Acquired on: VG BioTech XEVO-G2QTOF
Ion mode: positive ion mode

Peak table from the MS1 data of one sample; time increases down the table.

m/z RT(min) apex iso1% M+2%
528.222 4.29 1.3e3 - -
371.214 4.29 1.3e3 - -
593.297 4.29 9.5e2 33 -
371.207 4.29 1.6e3 - -
510.212 4.29 1.5e3 31 -
441.302 4.29 5.9e2 - -
585.228 4.29 8.3e2 - -
457.288 4.29 6.8e2 - -
510.217 4.30 1.3e3 - -
585.240 4.30 6.2e2 22 -
177.053 4.30 6.2e2 - -
610.314 4.30 8.8e2 - -
236.144 4.30 7.2e2 - -
314.140 4.30 6.6e2 - -
511.212 4.30 6.1e2 - -
421.269 4.30 5.8e2 - -
503.177 4.30 5.6e2 - -
609.297 4.30 8.1e2 - -
467.239 4.30 7.0e2 - -
610.306 4.30 1.3e3 - -
526.211 4.31 1.6e3 - -
601.333 4.31 1.1e3 - -
562.203 4.31 1.1e3 - -
510.199 4.31 5.3e2 - -
619.349 4.31 1.4e3 - -
439.280 4.31 7.0e2 - -
441.293 4.31 5.6e2 - -
503.267 4.31 5.3e2 - -
459.296 4.31 5.3e2 25 -
608.272 4.31 8.8e2 62 -
601.343 4.31 6.9e2 57 -
421.275 4.31 5.2e2 - -
466.187 4.31 8.6e2 - -
235.169 4.31 1.0e3 - -
253.180 4.32 1.1e3 - -
421.267 4.32 7.7e2 - -
620.360 4.32 6.9e2 - -
439.289 4.32 5.4e2 - -
457.294 4.32 8.0e2 - -
485.252 4.32 5.9e2 - -
